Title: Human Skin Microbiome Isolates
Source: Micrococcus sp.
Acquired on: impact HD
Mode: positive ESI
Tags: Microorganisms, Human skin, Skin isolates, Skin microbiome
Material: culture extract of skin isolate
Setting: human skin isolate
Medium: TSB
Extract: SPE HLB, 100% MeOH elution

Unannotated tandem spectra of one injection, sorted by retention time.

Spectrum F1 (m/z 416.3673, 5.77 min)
311.2833 = 100.0, 132.0750 = 81.6, 312.2883 = 22.9, 416.3674 = 13.8, 114.0628 = 9.3, 133.0799 = 8.3
150.0891 = 7.9, 88.0443 = 3.5, 313.2863 = 3.0, 95.0540 = 2.4

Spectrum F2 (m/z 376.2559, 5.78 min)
145.0759 = 100.0, 119.0575 = 73.0, 159.0929 = 39.1, 117.0416 = 26.5, 86.0273 = 20.6, 204.1555 = 18.8
133.0736 = 11.7, 146.0783 = 10.4, 120.0598 = 10.1, 105.0397 = 7.6

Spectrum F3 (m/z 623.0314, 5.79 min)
540.0035 = 100.0, 623.0317 = 77.9, 477.9853 = 40.2, 558.0148 = 34.3, 393.9631 = 26.1, 475.9895 = 24.1
455.9814 = 21.0, 415.9666 = 16.3, 413.9703 = 15.5, 331.9429 = 14.5

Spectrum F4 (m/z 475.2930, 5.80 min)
251.0318 = 100.0, 307.0969 = 97.9, 363.1632 = 68.1, 308.0997 = 26.0, 364.1665 = 17.2, 252.0345 = 14.6
147.0934 = 3.8, 365.1704 = 2.9, 419.2411 = 2.6

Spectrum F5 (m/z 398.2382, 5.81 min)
398.2384 = 100.0

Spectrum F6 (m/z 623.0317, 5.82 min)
540.0040 = 100.0, 623.0317 = 74.7, 477.9846 = 38.0, 558.0145 = 32.0, 393.9632 = 24.3, 475.9893 = 23.4
455.9831 = 20.1, 413.9706 = 14.3, 415.9655 = 12.9, 331.9441 = 12.7

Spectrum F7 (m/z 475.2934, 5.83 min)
251.0315 = 100.0, 307.0979 = 87.6, 363.1631 = 63.4, 308.1013 = 17.2, 252.0361 = 15.3, 364.1664 = 14.7
419.2293 = 6.4, 174.9933 = 3.0, 309.1076 = 2.9, 420.2301 = 2.7

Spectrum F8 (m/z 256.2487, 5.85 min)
256.2484 = 100.0, 102.0614 = 11.4, 88.0432 = 5.2, 116.0790 = 3.8, 74.0253 = 2.8, 130.0957 = 2.4
158.1312 = 1.7, 200.1805 = 1.5, 144.1137 = 1.3, 95.0524 = 1.3

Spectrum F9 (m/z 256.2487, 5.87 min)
256.2487 = 100.0, 88.0435 = 12.0, 102.0610 = 11.2, 144.1145 = 3.8, 95.0567 = 2.7, 200.1805 = 1.8

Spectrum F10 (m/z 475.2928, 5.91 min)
251.0314 = 100.0, 307.0982 = 83.5, 363.1624 = 63.0, 308.1020 = 23.4, 364.1669 = 20.2, 252.0346 = 17.7
309.1034 = 3.8, 419.2273 = 3.0, 381.1772 = 2.3, 253.0343 = 2.3

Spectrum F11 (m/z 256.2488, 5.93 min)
256.2488 = 100.0, 102.0613 = 18.4, 88.0440 = 9.4, 116.0781 = 8.8, 144.1126 = 4.6, 172.1484 = 4.4
148.9877 = 3.5

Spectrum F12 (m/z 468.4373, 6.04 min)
311.2818 = 100.0, 368.3445 = 86.9, 468.4351 = 45.7, 369.3479 = 42.4, 312.2871 = 39.8, 328.3123 = 25.0
123.0908 = 11.1, 102.0634 = 7.3, 370.3541 = 5.2, 329.3191 = 5.0

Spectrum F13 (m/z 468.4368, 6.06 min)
368.3447 = 100.0, 311.2851 = 68.3, 468.4351 = 36.8, 312.2882 = 30.9, 369.3483 = 30.4, 102.0614 = 17.8
328.3137 = 13.2, 123.0908 = 8.4, 329.3152 = 7.5, 85.0315 = 7.1

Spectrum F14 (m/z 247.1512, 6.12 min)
124.0597 = 100.0, 148.0629 = 24.3, 120.0527 = 23.7, 154.0501 = 9.2, 103.0242 = 6.9, 125.0652 = 6.5
149.0632 = 5.9, 165.0930 = 5.4

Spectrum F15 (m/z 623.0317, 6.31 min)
540.0037 = 100.0, 623.0315 = 77.6, 477.9854 = 38.2, 558.0153 = 36.0, 393.9640 = 25.2, 475.9894 = 23.4
455.9829 = 22.1, 415.9658 = 15.0, 331.9432 = 14.5, 413.9702 = 14.5

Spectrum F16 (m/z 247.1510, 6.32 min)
124.0599 = 100.0, 154.0501 = 19.2, 165.0934 = 17.7, 120.0544 = 17.2, 148.0635 = 16.3, 98.0304 = 10.4
83.0276 = 6.3, 125.0630 = 4.5, 107.0302 = 4.4, 149.0663 = 4.2

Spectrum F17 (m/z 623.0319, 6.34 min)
540.0042 = 100.0, 623.0316 = 81.4, 477.9851 = 40.2, 558.0161 = 34.2, 393.9635 = 25.5, 475.9888 = 24.3
455.9830 = 21.1, 413.9710 = 17.7, 415.9668 = 14.8, 331.9440 = 12.6

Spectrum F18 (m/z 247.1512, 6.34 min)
124.0594 = 100.0, 148.0631 = 34.1, 165.0906 = 18.0, 120.0526 = 17.5, 154.0499 = 14.3, 107.0314 = 12.2
125.0648 = 6.6, 98.0306 = 4.9

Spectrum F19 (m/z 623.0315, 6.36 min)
540.0034 = 100.0, 623.0318 = 79.1, 477.9857 = 39.1, 558.0153 = 31.7, 393.9623 = 23.3, 475.9896 = 21.3
455.9829 = 20.5, 413.9703 = 14.1, 415.9657 = 13.3, 331.9433 = 11.6

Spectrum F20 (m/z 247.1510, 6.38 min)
124.0600 = 100.0, 148.0629 = 23.4, 154.0504 = 15.5, 120.0538 = 12.6, 165.0929 = 10.0, 107.0307 = 6.8
83.0262 = 5.9, 103.0255 = 5.0, 189.0926 = 4.3, 149.0656 = 4.0

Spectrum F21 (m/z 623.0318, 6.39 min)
540.0035 = 100.0, 623.0319 = 80.3, 477.9853 = 41.5, 558.0153 = 34.0, 393.9626 = 23.4, 475.9886 = 22.3
455.9824 = 19.8, 413.9706 = 15.4, 415.9677 = 14.7, 331.9436 = 11.6

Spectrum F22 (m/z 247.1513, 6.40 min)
124.0595 = 100.0, 148.0635 = 25.6, 120.0537 = 15.3, 154.0504 = 11.4, 125.0631 = 7.8, 165.0922 = 7.5
107.0308 = 7.4, 98.0283 = 4.2, 121.0557 = 3.4

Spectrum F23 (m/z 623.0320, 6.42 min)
540.0038 = 100.0, 623.0306 = 79.1, 477.9843 = 36.1, 558.0146 = 30.8, 393.9639 = 27.2, 475.9896 = 24.2
455.9824 = 20.9, 413.9706 = 14.7, 415.9661 = 13.5, 331.9433 = 11.4

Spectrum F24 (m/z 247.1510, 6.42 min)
124.0594 = 100.0, 148.0634 = 24.0, 120.0530 = 14.1, 107.0333 = 10.6, 165.0944 = 8.4, 154.0489 = 7.2
83.0272 = 5.0, 125.0597 = 3.6, 172.0931 = 3.4, 98.0294 = 3.0

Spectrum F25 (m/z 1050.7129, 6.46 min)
699.4657 = 100.0, 1050.7140 = 79.4, 455.2814 = 65.3, 342.1919 = 56.9, 483.3394 = 48.6, 700.4725 = 40.5
596.4254 = 37.8, 370.2484 = 36.8, 352.2407 = 36.1, 227.1594 = 34.8

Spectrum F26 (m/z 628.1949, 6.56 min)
355.0607 = 100.0, 299.0502 = 58.3, 223.0466 = 54.2, 284.9974 = 53.1, 356.0613 = 38.6, 225.0259 = 33.5
359.0196 = 26.0, 357.0569 = 21.6, 281.0373 = 17.1, 371.0912 = 16.3

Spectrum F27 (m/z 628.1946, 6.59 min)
355.0605 = 100.0, 223.0460 = 76.5, 299.0497 = 67.2, 284.9972 = 53.8, 225.0261 = 42.9, 356.0629 = 36.2
371.0920 = 24.6, 359.0186 = 24.2, 266.9839 = 21.9, 360.0186 = 20.8

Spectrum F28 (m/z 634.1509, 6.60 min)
634.1502 = 100.0, 357.0616 = 20.0, 356.0622 = 13.3, 302.0471 = 12.9, 226.0254 = 11.2, 225.0433 = 10.4
286.9921 = 8.5, 355.0569 = 7.8, 227.0231 = 7.6, 301.0447 = 7.5

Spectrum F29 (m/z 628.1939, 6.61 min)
355.0611 = 100.0, 223.0455 = 81.0, 284.9963 = 52.2, 299.0498 = 47.9, 356.0614 = 41.8, 225.0274 = 40.4
300.0492 = 37.6, 359.0207 = 30.2, 285.9990 = 23.1, 625.0347 = 21.6

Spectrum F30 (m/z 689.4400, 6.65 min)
194.9838 = 100.0, 686.4559 = 29.4, 495.4421 = 15.0, 521.4542 = 14.6, 687.4500 = 8.4, 123.0884 = 7.7
522.4550 = 7.1, 689.4441 = 6.9, 517.4227 = 6.7, 496.4364 = 6.6

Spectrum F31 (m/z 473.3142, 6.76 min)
361.1840 = 100.0, 305.1180 = 70.6, 249.0520 = 28.7, 362.1852 = 24.9, 306.1207 = 14.2, 251.0323 = 11.4
417.2476 = 11.2, 307.0945 = 8.0, 471.3217 = 5.8, 363.1909 = 4.7

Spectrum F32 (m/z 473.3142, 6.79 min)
361.1832 = 100.0, 305.1192 = 56.1, 249.0516 = 28.9, 362.1846 = 23.2, 251.0332 = 16.1, 307.1001 = 13.0
417.2450 = 10.7, 306.1232 = 10.1, 250.0540 = 5.8, 470.3121 = 3.8

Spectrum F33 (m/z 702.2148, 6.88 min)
194.9827 = 100.0, 355.0606 = 67.7, 299.0497 = 40.5, 359.0193 = 33.5, 356.0628 = 30.5, 223.0463 = 27.1
284.9977 = 24.1, 371.0925 = 21.5, 509.4533 = 21.5, 225.0262 = 17.4

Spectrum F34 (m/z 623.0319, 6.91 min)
540.0042 = 100.0, 623.0316 = 76.2, 477.9851 = 41.4, 558.0145 = 32.5, 393.9636 = 26.3, 475.9901 = 24.3
455.9822 = 19.2, 413.9700 = 15.0, 415.9665 = 14.6, 331.9440 = 13.9

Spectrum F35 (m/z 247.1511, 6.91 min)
124.0596 = 100.0, 148.0622 = 32.0, 165.0899 = 13.0, 107.0307 = 10.9, 120.0542 = 9.8, 154.0492 = 5.3
98.0302 = 3.7, 125.0595 = 3.4, 189.0930 = 3.2

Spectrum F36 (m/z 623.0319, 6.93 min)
540.0037 = 100.0, 623.0309 = 79.1, 477.9843 = 42.3, 558.0157 = 34.5, 475.9897 = 26.5, 393.9635 = 26.1
455.9829 = 22.9, 413.9716 = 17.2, 415.9661 = 15.3, 331.9442 = 13.9

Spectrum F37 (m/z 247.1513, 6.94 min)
124.0599 = 100.0, 148.0624 = 26.7, 165.0908 = 10.5, 107.0310 = 7.2, 120.0546 = 6.8, 154.0501 = 5.3
83.0267 = 4.9, 98.0287 = 4.3, 125.0616 = 4.0, 70.0300 = 2.3

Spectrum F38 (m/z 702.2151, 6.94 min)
194.9828 = 100.0, 355.0607 = 68.9, 359.0201 = 37.7, 299.0499 = 31.1, 223.0470 = 29.1, 284.9962 = 23.8
356.0604 = 22.7, 509.4514 = 18.8, 357.0603 = 16.3, 429.0836 = 15.3

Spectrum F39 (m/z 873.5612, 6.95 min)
873.5580 = 100.0, 194.9830 = 4.4, 703.4523 = 1.1, 509.4620 = 1.0, 725.4286 = 0.7, 369.2490 = 0.7
704.4492 = 0.6, 370.2587 = 0.5

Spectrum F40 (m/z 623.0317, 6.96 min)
540.0038 = 100.0, 623.0319 = 74.4, 477.9860 = 37.2, 558.0140 = 33.0, 475.9894 = 24.1, 393.9630 = 23.4
455.9828 = 22.3, 413.9715 = 16.4, 331.9431 = 13.4, 415.9664 = 13.2

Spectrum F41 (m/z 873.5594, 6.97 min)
873.5588 = 100.0, 194.9833 = 3.1, 703.4548 = 1.1, 704.4584 = 0.6, 374.2555 = 0.5, 387.2675 = 0.5
711.5016 = 0.5

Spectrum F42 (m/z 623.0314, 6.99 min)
540.0037 = 100.0, 623.0312 = 85.7, 477.9859 = 40.7, 558.0146 = 34.3, 393.9641 = 26.6, 455.9830 = 22.1
475.9897 = 21.5, 413.9706 = 15.7, 415.9661 = 14.5, 331.9429 = 12.3

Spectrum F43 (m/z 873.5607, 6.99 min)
873.5590 = 100.0, 194.9824 = 2.7, 703.4574 = 1.0

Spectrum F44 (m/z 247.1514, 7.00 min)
124.0595 = 100.0, 148.0630 = 28.1, 120.0527 = 13.9, 165.0923 = 10.9, 107.0313 = 7.6, 154.0497 = 6.4
125.0584 = 3.8, 98.0304 = 2.9, 103.0235 = 2.8, 83.0306 = 2.1

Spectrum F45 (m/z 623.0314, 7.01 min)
540.0041 = 100.0, 623.0319 = 80.7, 477.9849 = 38.7, 558.0143 = 32.3, 393.9627 = 23.7, 475.9892 = 23.2
455.9827 = 20.3, 413.9698 = 14.3, 415.9649 = 14.0, 331.9432 = 10.6

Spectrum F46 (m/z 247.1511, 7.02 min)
124.0600 = 100.0, 148.0633 = 18.0, 165.0908 = 11.2, 120.0527 = 7.4, 107.0305 = 6.0, 154.0496 = 5.4
125.0599 = 4.1, 83.0283 = 3.9, 98.0283 = 3.5, 189.0953 = 2.7

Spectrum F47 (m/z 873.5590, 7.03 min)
873.5574 = 100.0, 194.9826 = 10.0, 703.4506 = 4.8, 509.4553 = 4.5, 704.4638 = 3.1, 725.4415 = 1.5
803.5029 = 1.4, 196.9848 = 1.3, 853.5427 = 1.1

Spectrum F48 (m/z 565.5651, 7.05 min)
310.2981 = 100.0, 282.2663 = 92.2, 311.3021 = 28.1, 283.2683 = 24.2, 299.2940 = 21.5, 309.3150 = 18.3
327.3257 = 16.7, 281.2811 = 15.9, 300.2979 = 4.3, 565.5610 = 3.6

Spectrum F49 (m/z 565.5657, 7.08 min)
282.2664 = 100.0, 310.2992 = 94.4, 283.2699 = 24.3, 311.3006 = 21.8, 299.2940 = 21.6, 281.2826 = 18.9
309.3153 = 18.7, 327.3268 = 13.7, 300.2979 = 6.9, 328.3280 = 6.2

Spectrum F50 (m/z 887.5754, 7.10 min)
887.5746 = 100.0, 387.2735 = 0.8, 369.2541 = 0.7, 509.4511 = 0.7

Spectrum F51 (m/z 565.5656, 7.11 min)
310.3001 = 100.0, 282.2661 = 99.0, 283.2698 = 23.5, 299.2945 = 23.0, 311.3015 = 22.3, 309.3144 = 22.1
327.3269 = 18.2, 281.2806 = 13.7, 565.5662 = 5.7, 300.2954 = 5.3

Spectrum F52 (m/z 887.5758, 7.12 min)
887.5747 = 100.0, 369.2575 = 0.6

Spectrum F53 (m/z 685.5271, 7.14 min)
510.4569 = 100.0, 299.2453 = 81.4, 369.2543 = 72.7, 194.9838 = 36.5, 370.2588 = 30.5, 511.4590 = 23.7
509.4557 = 19.8, 137.1065 = 18.0, 108.9985 = 18.0, 95.0555 = 17.8

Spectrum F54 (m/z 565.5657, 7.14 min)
282.2665 = 100.0, 310.2993 = 95.3, 311.3020 = 22.1, 281.2823 = 20.1, 283.2684 = 18.7, 327.3261 = 18.4
299.2921 = 16.8, 309.3137 = 15.9, 328.3315 = 5.6, 565.5603 = 5.4

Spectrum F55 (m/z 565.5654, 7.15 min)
282.2665 = 100.0, 310.2998 = 97.9, 311.3026 = 26.7, 283.2701 = 21.8, 299.2924 = 21.2, 327.3255 = 18.6
281.2822 = 15.5, 309.3163 = 14.2, 328.3287 = 7.5, 565.5663 = 4.6

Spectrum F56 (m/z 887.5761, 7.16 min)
887.5751 = 100.0, 725.4321 = 1.6, 194.9881 = 1.1, 198.9553 = 1.1, 97.0676 = 1.0, 509.4618 = 0.8
108.9987 = 0.7, 227.1282 = 0.7

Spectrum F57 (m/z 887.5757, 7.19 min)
887.5753 = 100.0, 725.4377 = 1.0, 509.4519 = 0.9, 198.9542 = 0.7, 369.2520 = 0.6, 194.9801 = 0.6

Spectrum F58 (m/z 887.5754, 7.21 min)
887.5742 = 100.0, 509.4557 = 1.1, 387.2700 = 1.0, 230.1281 = 0.9, 725.4406 = 0.9, 725.5093 = 0.7
198.9578 = 0.7

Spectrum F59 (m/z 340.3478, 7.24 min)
340.3474 = 100.0, 88.0439 = 11.8, 102.0601 = 7.6, 338.2703 = 3.8, 116.0777 = 3.3, 95.0558 = 3.0
125.0682 = 2.7, 135.0930 = 2.7, 97.0707 = 2.6, 121.0726 = 2.6

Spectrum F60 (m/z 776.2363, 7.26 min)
355.0611 = 100.0, 299.0495 = 56.6, 359.0198 = 36.5, 284.9977 = 34.4, 356.0619 = 31.1, 223.0460 = 29.5
357.0581 = 26.4, 371.0932 = 23.7, 429.0831 = 20.6, 225.0254 = 16.4

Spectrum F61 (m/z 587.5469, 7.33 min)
587.5461 = 100.0, 558.0125 = 12.2, 586.0443 = 3.1, 475.1740 = 2.7, 585.4874 = 2.2, 585.4333 = 1.9
393.9554 = 1.4

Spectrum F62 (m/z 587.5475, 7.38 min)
587.5466 = 100.0, 558.0130 = 14.8, 585.4431 = 4.1, 123.0130 = 2.8, 121.0725 = 2.2

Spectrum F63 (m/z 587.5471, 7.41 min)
587.5463 = 100.0, 558.0173 = 14.6, 310.2984 = 3.5

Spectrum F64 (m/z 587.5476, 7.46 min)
587.5478 = 100.0, 558.0128 = 8.8, 455.9838 = 1.7, 393.9673 = 1.6, 584.5435 = 1.6

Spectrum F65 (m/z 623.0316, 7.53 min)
540.0038 = 100.0, 623.0316 = 86.7, 477.9847 = 38.5, 558.0151 = 33.8, 393.9634 = 24.8, 455.9821 = 22.4
475.9878 = 21.9, 413.9711 = 15.0, 415.9660 = 13.6, 331.9438 = 12.0

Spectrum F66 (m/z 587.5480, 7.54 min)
587.5468 = 100.0, 558.0145 = 6.0, 586.0399 = 1.6, 308.2847 = 1.0, 475.9993 = 0.9, 559.0235 = 0.9

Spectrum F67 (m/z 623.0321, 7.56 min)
540.0042 = 100.0, 623.0313 = 82.7, 477.9850 = 37.6, 558.0148 = 34.1, 393.9624 = 25.3, 475.9889 = 22.3
455.9822 = 20.5, 413.9706 = 19.0, 415.9669 = 14.6, 331.9442 = 14.5

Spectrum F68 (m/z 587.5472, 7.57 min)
587.5461 = 100.0, 558.0190 = 6.2, 310.3004 = 2.2, 197.0571 = 1.9, 584.3225 = 1.8, 586.0458 = 1.8
585.5212 = 1.4, 80.9133 = 1.2

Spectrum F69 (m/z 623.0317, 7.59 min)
540.0040 = 100.0, 623.0322 = 78.5, 477.9850 = 39.3, 558.0144 = 31.7, 393.9635 = 23.9, 475.9890 = 21.8
455.9833 = 18.9, 413.9707 = 16.4, 331.9438 = 15.1, 415.9663 = 14.2

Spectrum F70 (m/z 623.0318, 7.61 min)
540.0038 = 100.0, 623.0308 = 77.1, 477.9853 = 37.6, 558.0144 = 34.6, 475.9893 = 26.6, 393.9634 = 23.9
455.9833 = 20.1, 413.9698 = 15.5, 415.9651 = 14.8, 331.9440 = 12.5

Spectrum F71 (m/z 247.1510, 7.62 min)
124.0594 = 100.0, 148.0624 = 23.5, 165.0906 = 11.9, 120.0531 = 8.5, 107.0301 = 8.4, 154.0499 = 7.1
70.0298 = 3.9, 103.0221 = 3.5, 189.0933 = 3.2, 125.0598 = 3.2

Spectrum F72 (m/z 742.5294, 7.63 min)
283.2507 = 100.0, 742.5279 = 39.7, 255.2169 = 30.8, 340.3138 = 25.6, 311.2798 = 20.7, 284.2522 = 17.7
194.9835 = 17.4, 380.3019 = 10.6, 368.3497 = 7.7, 341.3164 = 7.0

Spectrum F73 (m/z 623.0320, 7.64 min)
540.0036 = 100.0, 623.0317 = 83.4, 477.9848 = 40.9, 558.0154 = 37.3, 475.9891 = 24.8, 393.9636 = 23.7
455.9830 = 21.2, 413.9712 = 16.2, 415.9661 = 16.2, 331.9446 = 13.1

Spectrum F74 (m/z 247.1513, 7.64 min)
124.0598 = 100.0, 148.0624 = 27.4, 120.0528 = 13.5, 107.0311 = 11.1, 154.0484 = 8.9, 165.0908 = 8.3
125.0624 = 5.8, 83.0266 = 4.7, 98.0288 = 3.6, 125.0435 = 2.5

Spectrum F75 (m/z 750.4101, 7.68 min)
709.3837 = 100.0, 710.3856 = 63.0, 711.3826 = 57.9, 712.3879 = 22.7, 693.3483 = 5.5, 283.2493 = 4.8
713.3921 = 3.9, 124.0595 = 3.5, 198.9525 = 3.3, 579.4687 = 2.9

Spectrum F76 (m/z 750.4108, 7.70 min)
709.3828 = 100.0, 711.3821 = 62.5, 710.3856 = 52.5, 712.3818 = 24.5, 283.2520 = 6.5, 194.9834 = 3.2
713.3842 = 3.1, 309.2688 = 2.9, 694.3519 = 2.5, 750.4053 = 2.0

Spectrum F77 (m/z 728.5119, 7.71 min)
648.5538 = 100.0, 649.5580 = 50.7, 194.9823 = 31.0, 725.4349 = 13.5, 370.3230 = 12.3, 198.9539 = 10.0
283.2501 = 8.7, 650.5571 = 7.8, 686.4402 = 6.9, 685.4336 = 6.5

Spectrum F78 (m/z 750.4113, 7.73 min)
709.3823 = 100.0, 711.3839 = 60.7, 710.3846 = 46.9, 712.3859 = 26.5, 124.0600 = 4.7, 713.3909 = 3.9
283.2511 = 3.5, 693.3502 = 3.5, 694.3611 = 2.8, 284.2524 = 2.6

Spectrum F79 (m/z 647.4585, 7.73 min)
647.4588 = 100.0, 347.1676 = 20.1, 441.2864 = 14.8, 291.1017 = 11.2, 442.2896 = 8.6, 147.0916 = 6.7
348.1729 = 5.9, 385.2198 = 5.7, 592.3994 = 5.5, 189.1434 = 3.0

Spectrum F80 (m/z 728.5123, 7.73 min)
194.9828 = 100.0, 648.5519 = 96.8, 649.5567 = 65.7, 685.4337 = 32.4, 725.4352 = 32.0, 198.9559 = 31.4
686.4476 = 24.3, 726.4391 = 17.3, 535.4682 = 14.7, 216.9677 = 10.8

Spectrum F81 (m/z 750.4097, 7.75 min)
709.3821 = 100.0, 710.3849 = 59.4, 711.3815 = 58.0, 712.3840 = 22.3, 124.0603 = 7.7, 198.9558 = 3.7
713.3865 = 3.6, 513.2529 = 3.4, 693.3468 = 3.4, 283.2507 = 2.9

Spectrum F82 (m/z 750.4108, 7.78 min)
709.3835 = 100.0, 711.3827 = 58.5, 710.3854 = 54.7, 712.3834 = 24.0, 713.3827 = 4.8, 198.9546 = 4.6
693.3509 = 4.4, 124.0590 = 3.6, 694.3525 = 2.4, 674.5696 = 2.3

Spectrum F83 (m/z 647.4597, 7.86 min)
647.4586 = 100.0, 347.1683 = 25.0, 441.2871 = 19.5, 147.0926 = 8.1, 291.1021 = 6.9, 608.4196 = 5.6
609.4261 = 5.2, 348.1734 = 4.9, 591.3913 = 4.8, 385.2232 = 4.7

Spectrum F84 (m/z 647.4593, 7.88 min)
647.4589 = 100.0, 347.1687 = 21.8, 441.2871 = 17.2, 291.1022 = 9.6, 608.4220 = 9.5, 147.0923 = 9.1
442.2895 = 6.4, 189.1426 = 5.9, 591.3940 = 5.2, 348.1696 = 4.1

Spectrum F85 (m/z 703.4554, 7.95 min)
194.9828 = 100.0, 703.4542 = 15.5, 509.4532 = 13.4, 510.4575 = 9.0, 645.3638 = 7.6, 535.4761 = 6.0
665.3522 = 4.5, 195.9849 = 4.4, 355.0635 = 4.3, 535.4286 = 3.7

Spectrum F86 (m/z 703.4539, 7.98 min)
194.9831 = 100.0, 509.4558 = 13.9, 645.3693 = 9.6, 355.0621 = 7.8, 299.0505 = 7.3, 535.4721 = 5.7
510.4575 = 5.6, 359.0189 = 5.5, 701.4126 = 5.4, 195.9855 = 5.2

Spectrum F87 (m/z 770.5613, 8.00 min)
311.2834 = 100.0, 283.2505 = 79.9, 770.5590 = 61.9, 368.3431 = 35.7, 340.3125 = 33.2, 312.2869 = 24.9
284.2536 = 12.3, 369.3476 = 10.8, 380.3035 = 10.7, 646.5757 = 9.7

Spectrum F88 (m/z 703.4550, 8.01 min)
194.9830 = 100.0, 509.4527 = 15.4, 510.4565 = 13.0, 703.4532 = 12.1, 701.4288 = 10.2, 195.9883 = 6.4
355.0583 = 6.1, 176.9713 = 4.9, 531.4347 = 4.7, 299.0576 = 4.6

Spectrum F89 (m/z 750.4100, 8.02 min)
709.3825 = 100.0, 311.2823 = 49.3, 283.2503 = 48.0, 711.3828 = 47.8, 710.3863 = 43.1, 712.3830 = 20.3
312.2861 = 10.0, 284.2542 = 9.0, 748.5792 = 6.7, 713.3875 = 4.3

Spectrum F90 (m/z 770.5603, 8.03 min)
311.2831 = 100.0, 283.2498 = 83.5, 770.5594 = 56.6, 340.3114 = 38.7, 368.3437 = 33.9, 284.2528 = 18.9
312.2877 = 17.7, 341.3161 = 11.4, 369.3459 = 10.7, 380.3035 = 9.0

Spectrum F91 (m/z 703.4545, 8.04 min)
194.9829 = 100.0, 509.4484 = 16.8, 703.4581 = 12.7, 355.0622 = 8.5, 535.4610 = 8.3, 510.4606 = 6.5
299.0494 = 5.2, 645.3627 = 5.1, 701.4206 = 4.6, 223.0455 = 4.0

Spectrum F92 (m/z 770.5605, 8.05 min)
283.2502 = 100.0, 311.2815 = 86.0, 770.5582 = 46.8, 340.3108 = 44.4, 368.3423 = 35.5, 312.2881 = 28.4
284.2541 = 18.4, 369.3477 = 12.9, 194.9860 = 12.1, 341.3175 = 8.9

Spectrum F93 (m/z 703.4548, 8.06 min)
194.9825 = 100.0, 703.4487 = 22.4, 509.4511 = 11.4, 355.0592 = 8.7, 535.4718 = 7.9, 531.4525 = 5.5
345.1520 = 5.3, 510.4579 = 4.6, 701.4216 = 4.2, 95.0519 = 3.9

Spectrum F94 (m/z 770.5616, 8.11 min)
311.2818 = 100.0, 283.2514 = 79.1, 770.5641 = 55.0, 340.3109 = 34.0, 368.3445 = 33.8, 312.2839 = 18.4
369.3463 = 14.3, 341.3159 = 11.2, 646.5752 = 9.1, 284.2550 = 8.3

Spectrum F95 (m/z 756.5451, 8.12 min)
676.5863 = 100.0, 712.3841 = 86.1, 677.5904 = 46.0, 713.3879 = 21.6, 711.3831 = 13.8, 678.5959 = 13.7
370.3244 = 11.1, 398.3564 = 11.0, 299.0486 = 9.9, 359.0216 = 5.7

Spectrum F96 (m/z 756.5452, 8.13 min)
676.5870 = 100.0, 677.5903 = 46.4, 712.3839 = 44.2, 678.5939 = 11.9, 713.3844 = 10.8, 398.3553 = 8.3
370.3236 = 7.7, 299.0483 = 7.2, 711.3843 = 6.5, 311.2819 = 4.9

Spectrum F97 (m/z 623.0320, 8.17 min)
540.0039 = 100.0, 623.0314 = 89.9, 477.9862 = 41.2, 558.0146 = 37.2, 393.9644 = 27.5, 475.9879 = 25.9
455.9841 = 22.8, 415.9661 = 19.4, 413.9706 = 15.6, 331.9428 = 13.4

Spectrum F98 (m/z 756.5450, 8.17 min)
676.5877 = 100.0, 677.5894 = 55.0, 712.3849 = 40.1, 370.3232 = 15.0, 398.3538 = 11.6, 678.5930 = 10.7
713.3854 = 10.5, 299.0509 = 7.7, 311.2810 = 7.7, 711.3770 = 7.0

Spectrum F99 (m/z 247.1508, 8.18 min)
124.0598 = 100.0, 148.0629 = 35.2, 107.0307 = 11.1, 125.0625 = 8.5, 165.0910 = 7.9, 83.0271 = 6.5
120.0524 = 5.4, 154.0499 = 3.2

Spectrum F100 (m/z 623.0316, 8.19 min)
540.0035 = 100.0, 623.0316 = 73.6, 477.9843 = 37.8, 558.0155 = 31.0, 475.9916 = 20.6, 455.9835 = 19.5
393.9647 = 19.0, 413.9706 = 11.7, 415.9658 = 11.6, 331.9444 = 10.8
